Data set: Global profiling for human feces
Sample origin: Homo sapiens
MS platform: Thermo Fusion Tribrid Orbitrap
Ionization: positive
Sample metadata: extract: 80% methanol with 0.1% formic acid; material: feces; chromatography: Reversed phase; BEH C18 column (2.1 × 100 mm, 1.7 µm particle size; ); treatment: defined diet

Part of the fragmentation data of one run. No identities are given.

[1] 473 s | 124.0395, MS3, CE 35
#Product m/z  Rel. Int.
53.039  5
78.034  34
80.050  50
96.045  9
124.039  100

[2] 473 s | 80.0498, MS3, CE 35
#Product m/z  Rel. Int.
50.164  3
53.039  18
80.050  100

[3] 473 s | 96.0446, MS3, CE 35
#Product m/z  Rel. Int.
64.903  5
68.050  9
69.495  4
78.034  23
96.044  100

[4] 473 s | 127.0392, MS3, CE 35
#Product m/z  Rel. Int.
53.039  10
65.056  4
92.761  5
109.028  11
110.210  5
112.857  4
127.039  100

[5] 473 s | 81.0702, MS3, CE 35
#Product m/z  Rel. Int.
51.622  35
53.039  90
61.494  44
79.054  61
81.070  100

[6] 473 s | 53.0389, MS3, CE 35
#Product m/z  Rel. Int.
51.024  100
53.039  69

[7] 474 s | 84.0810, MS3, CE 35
#Product m/z  Rel. Int.
55.055  6
56.050  42
66.729  3
67.819  3
82.066  9
84.081  100

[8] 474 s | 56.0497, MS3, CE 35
#Product m/z  Rel. Int.
51.134  91
52.414  100
54.202  99

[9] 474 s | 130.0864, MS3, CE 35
#Product m/z  Rel. Int.
52.060  86
53.954  94
66.857  87
89.328  100
117.528  94

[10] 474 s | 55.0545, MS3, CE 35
#Product m/z  Rel. Int.
50.034  100
50.941  90
52.495  95

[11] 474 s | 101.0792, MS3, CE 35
#Product m/z  Rel. Int.
55.623  100
101.080  98

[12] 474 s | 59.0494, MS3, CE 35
#Product m/z  Rel. Int.
51.460  89
52.513  86
54.972  90
57.050  100
57.190  89

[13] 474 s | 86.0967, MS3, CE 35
#Product m/z  Rel. Int.
50.872  73
52.280  77
53.246  93
54.178  75
57.311  76
59.327  72
63.220  100
63.379  78
65.218  84
65.616  82
67.690  81
77.488  84
80.955  73
83.878  75

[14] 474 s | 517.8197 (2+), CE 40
#Product m/z  Rel. Int.
57.034  5
73.029  6
87.044  17
89.060  100
101.060  9
133.086  39
145.085  5
177.112  6
178.271  5
178.291  5

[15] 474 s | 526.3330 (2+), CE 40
#Product m/z  Rel. Int.
57.034  5
73.029  4
87.044  16
89.060  100
101.060  9
133.086  41
145.086  6
177.112  8
178.278  11

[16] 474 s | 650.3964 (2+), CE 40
#Product m/z  Rel. Int.
73.029  10
87.044  28
89.060  100
95.049  9
111.044  9
113.060  4
133.086  41
177.112  6

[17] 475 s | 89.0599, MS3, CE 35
#Product m/z  Rel. Int.
59.564  90
63.860  100
64.970  86
69.164  84
73.812  95
75.732  98
80.885  100

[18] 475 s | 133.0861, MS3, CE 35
#Product m/z  Rel. Int.
58.644  93
61.971  86
69.318  86
75.395  71
78.188  74
78.807  77
79.621  75
86.718  77
90.488  100
92.238  74
119.593  79
123.561  75
127.942  89
129.704  95

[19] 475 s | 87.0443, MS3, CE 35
#Product m/z  Rel. Int.
51.867  82
52.013  72
52.047  74
55.882  62
56.963  63
60.598  70
63.831  88
71.055  65
72.926  70
73.875  100
77.191  61
77.233  63
78.280  72
83.286  74

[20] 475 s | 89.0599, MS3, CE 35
#Product m/z  Rel. Int.
59.719  85
62.399  82
67.644  98
67.778  88
71.248  76
72.079  93
74.432  100
76.606  69
78.463  71
83.464  78
87.200  70

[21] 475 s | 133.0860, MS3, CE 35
#Product m/z  Rel. Int.
59.742  100
96.970  93

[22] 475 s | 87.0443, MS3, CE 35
#Product m/z  Rel. Int.
85.376  100

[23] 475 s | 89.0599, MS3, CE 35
#Product m/z  Rel. Int.
67.717  89
77.313  97
78.094  95
79.135  100
82.087  76

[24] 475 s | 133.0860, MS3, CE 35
#Product m/z  Rel. Int.
89.059  100
125.829  20

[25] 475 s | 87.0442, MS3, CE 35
#Product m/z  Rel. Int.
54.160  63
60.827  47
87.044  100

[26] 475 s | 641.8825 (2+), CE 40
#Product m/z  Rel. Int.
73.029  8
87.044  23
89.060  100
95.049  7
111.044  8
133.086  43
137.060  4
177.113  5

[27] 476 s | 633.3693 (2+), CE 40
#Product m/z  Rel. Int.
73.029  9
81.034  4
87.044  25
89.060  100
95.049  7
99.044  5
111.044  8
133.086  38
177.112  4

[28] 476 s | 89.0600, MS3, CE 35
#Product m/z  Rel. Int.
63.641  100
70.539  97
71.121  79
72.919  80
75.133  83
75.946  81
78.281  74
80.813  95
82.057  78
82.914  81
83.724  73

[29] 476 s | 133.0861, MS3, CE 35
#Product m/z  Rel. Int.
89.060  100
126.793  34

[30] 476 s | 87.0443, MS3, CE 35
#Product m/z  Rel. Int.
65.457  80
75.985  83
87.045  100
